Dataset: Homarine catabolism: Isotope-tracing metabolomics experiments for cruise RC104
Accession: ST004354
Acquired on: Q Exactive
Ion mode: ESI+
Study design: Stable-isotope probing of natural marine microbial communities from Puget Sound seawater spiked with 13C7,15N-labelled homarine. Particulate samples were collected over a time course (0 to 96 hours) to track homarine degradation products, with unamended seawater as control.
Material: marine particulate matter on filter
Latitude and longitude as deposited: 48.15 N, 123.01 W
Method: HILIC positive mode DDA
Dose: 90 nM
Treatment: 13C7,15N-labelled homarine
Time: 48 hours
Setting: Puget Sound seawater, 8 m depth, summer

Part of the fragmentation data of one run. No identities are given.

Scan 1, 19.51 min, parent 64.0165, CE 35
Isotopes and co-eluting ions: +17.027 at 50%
51.2452 = 100

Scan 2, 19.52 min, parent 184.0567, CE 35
117.0511 = 30, 135.0617 = 28, 136.0454 = 23, 136.9965 = 31,
137.9976 = 86, 155.0068 = 37, 156.0077 = 100, 161.0136 = 33,
161.0407 = 44, 179.0237 = 38

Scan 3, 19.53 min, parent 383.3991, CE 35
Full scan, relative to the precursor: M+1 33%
70.9524 = 27, 79.0205 = 37, 127.8599 = 26, 193.1344 = 39,
266.9576 = 100, 290.9256 = 38, 301.9779 = 46

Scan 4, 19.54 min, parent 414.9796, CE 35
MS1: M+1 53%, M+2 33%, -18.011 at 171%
119.0858 = 100, 143.0063 = 31, 178.2198 = 31, 198.9480 = 34,
214.8793 = 32, 227.0083 = 46, 251.9811 = 70, 278.7737 = 31,
279.1315 = 31, 348.9098 = 36

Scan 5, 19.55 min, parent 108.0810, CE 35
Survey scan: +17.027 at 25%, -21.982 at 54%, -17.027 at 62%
50.0010 = 2, 61.0408 = 2, 72.9446 = 2, 72.9953 = 3,
108.0811 = 100

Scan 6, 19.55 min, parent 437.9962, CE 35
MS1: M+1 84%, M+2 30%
79.0077 = 16, 127.1335 = 15, 187.0707 = 15, 216.2740 = 16,
218.1862 = 59, 236.2958 = 14, 239.1486 = 14, 245.8365 = 14,
274.9594 = 100, 301.9974 = 14

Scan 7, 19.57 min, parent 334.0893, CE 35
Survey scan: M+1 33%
100.0894 = 7, 165.0367 = 6, 246.0122 = 7, 249.0861 = 6,
286.0421 = 11, 288.0574 = 100, 306.0681 = 89, 310.9150 = 7,
311.0745 = 15, 328.9026 = 8

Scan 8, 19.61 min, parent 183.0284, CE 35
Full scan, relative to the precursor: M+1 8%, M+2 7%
110.0714 = 2, 118.9862 = 3, 135.9999 = 4, 136.9964 = 77,
153.0093 = 3, 154.0103 = 5, 155.0069 = 100, 160.0123 = 28,
178.0228 = 46, 183.0282 = 3

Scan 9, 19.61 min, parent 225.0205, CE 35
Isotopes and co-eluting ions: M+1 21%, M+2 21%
96.0813 = 20, 134.9989 = 58, 153.0094 = 66, 158.0148 = 66,
176.0254 = 100, 181.0313 = 9, 199.0414 = 12, 201.9629 = 19,
208.1807 = 11, 219.9733 = 10

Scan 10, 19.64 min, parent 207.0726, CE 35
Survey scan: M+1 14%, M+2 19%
100.0248 = 36, 143.0301 = 100, 161.0406 = 37, 198.9716 = 65,
201.9649 = 26

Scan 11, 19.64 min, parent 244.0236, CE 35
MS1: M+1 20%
100.0247 = 46, 118.0350 = 32, 179.9808 = 36, 197.9919 = 100,
202.9967 = 19, 215.9560 = 25, 221.0074 = 30, 226.1801 = 25,
233.9670 = 25, 238.9347 = 33

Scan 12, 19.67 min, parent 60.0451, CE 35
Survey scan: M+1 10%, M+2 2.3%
60.0451 = 100, 60.0815 = 1

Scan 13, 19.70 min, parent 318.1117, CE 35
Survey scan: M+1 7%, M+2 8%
230.0328 = 14, 248.0438 = 48, 254.0330 = 23, 270.0646 = 22,
272.0434 = 15, 272.0800 = 18, 288.0750 = 14, 290.0905 = 79,
295.0959 = 75, 313.1065 = 100

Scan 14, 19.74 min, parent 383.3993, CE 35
97.1046 = 32, 99.0644 = 35, 266.9575 = 100, 290.9257 = 52,
307.0240 = 33, 379.1407 = 46

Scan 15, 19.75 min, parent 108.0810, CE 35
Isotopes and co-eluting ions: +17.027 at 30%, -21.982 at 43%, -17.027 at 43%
102.8592 = 2, 108.0811 = 100

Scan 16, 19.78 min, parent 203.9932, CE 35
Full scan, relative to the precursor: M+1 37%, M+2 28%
101.0254 = 6, 136.9498 = 8, 154.9982 = 100, 160.0035 = 5,
173.0088 = 32, 178.0142 = 60, 180.9090 = 5, 180.9824 = 8,
180.9912 = 5, 199.0025 = 7

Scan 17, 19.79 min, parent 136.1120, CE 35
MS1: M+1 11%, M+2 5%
121.0888 = 2, 136.1121 = 100

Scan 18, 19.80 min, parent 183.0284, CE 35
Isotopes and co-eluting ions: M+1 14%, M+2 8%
118.9860 = 3, 135.9916 = 2, 135.9998 = 4, 136.9964 = 80,
153.0094 = 3, 154.0102 = 4, 155.0068 = 100, 160.0122 = 27,
178.0228 = 49, 183.0286 = 2

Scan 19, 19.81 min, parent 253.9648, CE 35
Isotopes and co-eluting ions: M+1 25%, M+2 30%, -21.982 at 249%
167.1763 = 3, 212.9383 = 95, 224.7985 = 6, 226.9632 = 3,
230.9487 = 100, 248.9465 = 35, 253.9646 = 12

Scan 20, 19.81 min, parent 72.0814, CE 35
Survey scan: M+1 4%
55.0550 = 17, 57.0581 = 5, 72.0814 = 100

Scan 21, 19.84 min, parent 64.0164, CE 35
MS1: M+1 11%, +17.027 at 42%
54.3590 = 94, 54.8923 = 99, 57.8965 = 91, 61.4637 = 88,
61.5365 = 99, 61.5385 = 89, 61.7038 = 94, 62.0003 = 100

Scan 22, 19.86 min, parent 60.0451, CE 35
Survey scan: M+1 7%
60.0452 = 100, 60.0815 = 1

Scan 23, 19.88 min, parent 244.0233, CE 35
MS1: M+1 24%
100.0247 = 41, 118.0351 = 26, 179.9814 = 37, 197.9920 = 100,
215.9567 = 31, 219.1463 = 25, 226.1802 = 21, 233.9667 = 22,
238.9338 = 25, 238.9725 = 31

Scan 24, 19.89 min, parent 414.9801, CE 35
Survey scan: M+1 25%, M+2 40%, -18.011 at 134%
61.9393 = 8, 94.0548 = 8, 119.0857 = 25, 197.0707 = 8,
214.2314 = 17, 214.2439 = 100, 250.9798 = 11, 251.9804 = 15

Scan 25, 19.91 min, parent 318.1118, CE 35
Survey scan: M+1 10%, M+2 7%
216.8512 = 14, 248.0435 = 47, 254.0332 = 23, 270.0642 = 17,
272.0436 = 13, 272.0800 = 15, 288.0745 = 16, 290.0903 = 76,
295.0957 = 73, 313.1064 = 100

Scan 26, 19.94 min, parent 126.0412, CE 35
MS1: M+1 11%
84.0560 = 18, 84.9602 = 20, 85.0513 = 50, 101.0255 = 78,
102.0223 = 100, 103.0257 = 77, 119.0361 = 64, 120.0328 = 81,
121.0148 = 80, 121.0361 = 59

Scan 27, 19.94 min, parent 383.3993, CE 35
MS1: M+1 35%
136.9787 = 37, 193.1344 = 42, 202.8031 = 35, 242.9680 = 43,
248.9472 = 67, 266.9576 = 100, 272.9114 = 36, 289.9273 = 38,
290.9252 = 77, 308.9360 = 53

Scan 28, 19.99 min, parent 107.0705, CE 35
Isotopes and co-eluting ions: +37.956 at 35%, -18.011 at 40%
50.2022 = 47, 51.5782 = 50, 61.5765 = 52, 91.0546 = 100

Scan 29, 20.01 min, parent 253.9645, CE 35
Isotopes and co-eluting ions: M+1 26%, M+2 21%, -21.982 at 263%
79.0096 = 3, 105.8981 = 3, 112.0231 = 3, 122.0093 = 3,
212.9383 = 84, 230.9489 = 100, 248.9472 = 24, 253.9645 = 12

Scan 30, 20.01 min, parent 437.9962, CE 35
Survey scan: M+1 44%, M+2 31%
54.0099 = 16, 136.1280 = 19, 169.0640 = 17, 230.1216 = 19,
274.2115 = 17, 274.9601 = 100, 289.3350 = 18, 297.0806 = 19,
389.7875 = 19, 402.2037 = 20

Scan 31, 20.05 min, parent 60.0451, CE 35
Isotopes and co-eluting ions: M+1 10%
60.0451 = 100, 60.0815 = 1

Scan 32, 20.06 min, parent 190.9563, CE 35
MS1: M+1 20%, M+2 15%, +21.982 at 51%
53.0299 = 5, 75.9158 = 4, 82.9014 = 4, 86.8923 = 5,
148.1127 = 6, 190.9563 = 100

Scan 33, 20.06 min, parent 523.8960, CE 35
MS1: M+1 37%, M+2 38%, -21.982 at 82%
84.3568 = 22, 126.3191 = 22, 153.9372 = 18, 159.5756 = 20,
272.9619 = 100

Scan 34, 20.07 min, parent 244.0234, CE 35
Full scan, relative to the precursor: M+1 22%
100.0248 = 36, 118.0350 = 29, 179.9814 = 37, 197.9925 = 81,
214.2311 = 41, 214.2440 = 100, 215.9564 = 23, 226.1799 = 32,
233.9670 = 25, 238.9341 = 21

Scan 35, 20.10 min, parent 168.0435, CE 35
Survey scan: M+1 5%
84.0119 = 5, 102.0223 = 72, 120.0326 = 68, 122.0120 = 29,
125.0382 = 5, 140.0223 = 17, 145.0277 = 100, 163.0204 = 8,
163.0382 = 36, 168.0434 = 10

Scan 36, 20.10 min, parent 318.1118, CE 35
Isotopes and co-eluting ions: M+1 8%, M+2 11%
216.8572 = 14, 248.0437 = 42, 254.0330 = 24, 270.0642 = 18,
272.0439 = 16, 272.0799 = 15, 288.0750 = 16, 290.0905 = 79,
295.0959 = 66, 313.1066 = 100

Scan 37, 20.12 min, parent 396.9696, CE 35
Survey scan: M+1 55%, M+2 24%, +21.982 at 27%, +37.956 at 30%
54.8944 = 29, 62.9589 = 26, 78.8998 = 30, 134.0074 = 30,
192.9897 = 100, 211.0004 = 80, 261.9491 = 30, 270.8104 = 34,
326.8867 = 46, 379.0103 = 36

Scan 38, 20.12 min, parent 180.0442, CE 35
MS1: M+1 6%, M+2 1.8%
116.9885 = 3, 134.9989 = 82, 153.0094 = 100, 158.0149 = 31,
176.0254 = 50

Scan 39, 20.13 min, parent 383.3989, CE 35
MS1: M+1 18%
131.8701 = 43, 135.9591 = 36, 167.8872 = 36, 227.0179 = 43,
249.9470 = 39, 264.9241 = 58, 266.9571 = 100, 270.0449 = 38,
289.1963 = 48, 308.9351 = 46

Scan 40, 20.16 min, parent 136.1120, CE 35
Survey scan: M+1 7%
121.0888 = 2, 136.1121 = 100

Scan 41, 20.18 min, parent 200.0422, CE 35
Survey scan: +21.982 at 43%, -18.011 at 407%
132.9663 = 27, 135.9997 = 49, 150.9762 = 50, 154.0102 = 62,
159.0157 = 78, 176.9510 = 27, 176.9807 = 75, 176.9884 = 21,
177.0263 = 100, 194.9866 = 83

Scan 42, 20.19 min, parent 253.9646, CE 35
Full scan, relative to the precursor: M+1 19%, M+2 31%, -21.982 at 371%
74.9621 = 3, 88.0682 = 3, 109.9017 = 3, 125.0365 = 3,
146.1942 = 4, 212.9382 = 88, 230.9487 = 100, 248.9465 = 32,
253.9647 = 14

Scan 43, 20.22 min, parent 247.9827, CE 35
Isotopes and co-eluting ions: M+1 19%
141.0001 = 8, 154.9981 = 100, 173.0088 = 22, 178.0141 = 98,
198.9712 = 22, 198.9878 = 11, 203.9939 = 8, 206.9343 = 30,
219.2581 = 8, 224.9444 = 50

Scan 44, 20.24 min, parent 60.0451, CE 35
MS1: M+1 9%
60.0452 = 100, 60.0815 = 1

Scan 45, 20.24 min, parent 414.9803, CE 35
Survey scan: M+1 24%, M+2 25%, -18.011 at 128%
58.0274 = 29, 100.0112 = 29, 119.0857 = 100, 126.9310 = 39,
215.7921 = 31, 251.9808 = 54, 274.9481 = 39, 274.9939 = 37,
278.1559 = 32, 378.7060 = 40

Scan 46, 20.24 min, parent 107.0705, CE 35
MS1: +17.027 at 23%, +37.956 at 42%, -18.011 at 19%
51.9079 = 83, 60.0654 = 84, 71.8958 = 87, 80.8936 = 82,
91.0545 = 100

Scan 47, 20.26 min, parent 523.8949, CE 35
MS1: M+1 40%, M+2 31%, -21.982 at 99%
64.0240 = 40, 118.9003 = 30, 203.8503 = 31, 219.1882 = 34,
259.7283 = 31, 272.9612 = 100, 301.9922 = 39, 344.1086 = 34,
379.0937 = 34, 493.3073 = 36

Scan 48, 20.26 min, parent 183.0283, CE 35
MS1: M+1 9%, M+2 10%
118.9860 = 3, 134.9987 = 2, 135.9997 = 4, 136.9963 = 78,
153.0091 = 3, 154.0103 = 4, 155.0068 = 100, 160.0122 = 30,
178.0227 = 49, 183.0281 = 4

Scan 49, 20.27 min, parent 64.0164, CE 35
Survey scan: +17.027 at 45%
51.5010 = 84, 52.5047 = 77, 52.8845 = 90, 53.3528 = 100,
57.0627 = 88, 59.3962 = 87, 61.4860 = 80

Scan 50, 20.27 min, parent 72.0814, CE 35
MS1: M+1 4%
53.0394 = 1, 55.0550 = 17, 56.0502 = 1, 57.0580 = 7,
72.0814 = 100

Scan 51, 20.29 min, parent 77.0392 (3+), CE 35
51.0238 = 55, 66.8936 = 14, 72.5860 = 13, 74.7693 = 14,
77.0392 = 43, 90.9175 = 14, 95.0497 = 79, 102.7052 = 14,
105.0451 = 25, 215.7541 = 100

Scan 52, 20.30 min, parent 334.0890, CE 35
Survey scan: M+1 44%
73.0033 = 5, 202.2503 = 6, 204.0051 = 5, 281.9404 = 6,
288.0574 = 100, 304.0514 = 7, 306.0682 = 70, 310.9154 = 10,
311.0735 = 10, 329.0829 = 6

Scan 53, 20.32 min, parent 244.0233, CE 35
100.0250 = 50, 118.0352 = 32, 179.9813 = 70, 197.9923 = 100,
202.9973 = 30, 215.9561 = 29, 219.1253 = 58, 226.1805 = 54,
233.9668 = 35, 238.9344 = 32

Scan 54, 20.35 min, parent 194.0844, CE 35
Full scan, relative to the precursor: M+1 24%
58.0659 = 7, 71.0736 = 7, 72.0814 = 62, 123.0112 = 19,
135.0440 = 28, 141.0214 = 5, 147.0800 = 3, 149.0598 = 3,
171.0614 = 3, 194.0845 = 100

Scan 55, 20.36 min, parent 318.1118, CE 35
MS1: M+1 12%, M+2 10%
219.0171 = 11, 248.0437 = 44, 254.0330 = 23, 270.0642 = 15,
272.0440 = 20, 272.0804 = 16, 288.0748 = 20, 290.0904 = 77,
295.0960 = 67, 313.1067 = 100

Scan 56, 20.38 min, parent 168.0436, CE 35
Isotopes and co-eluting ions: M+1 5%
84.0119 = 5, 102.0223 = 85, 104.0015 = 5, 120.0326 = 69,
122.0119 = 30, 140.0220 = 14, 145.0277 = 100, 163.0201 = 6,
163.0381 = 37, 168.0436 = 9

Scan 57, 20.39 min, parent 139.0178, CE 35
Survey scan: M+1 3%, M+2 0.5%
56.9656 = 100, 97.0763 = 12, 97.9916 = 12, 103.0359 = 10,
116.0020 = 21, 134.0122 = 24

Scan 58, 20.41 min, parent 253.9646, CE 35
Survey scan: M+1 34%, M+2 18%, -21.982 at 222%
64.0975 = 3, 146.0979 = 3, 155.8165 = 3, 212.9383 = 97,
226.9927 = 4, 230.9488 = 100, 248.9460 = 32, 253.9652 = 14

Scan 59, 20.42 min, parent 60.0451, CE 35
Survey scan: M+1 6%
60.0451 = 100, 60.0815 = 1

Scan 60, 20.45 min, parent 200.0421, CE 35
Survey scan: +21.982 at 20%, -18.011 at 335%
132.9662 = 26, 135.9997 = 60, 150.9767 = 49, 152.9740 = 21,
154.0103 = 61, 159.0155 = 72, 176.0256 = 20, 176.9801 = 58,
177.0263 = 100, 194.9874 = 47
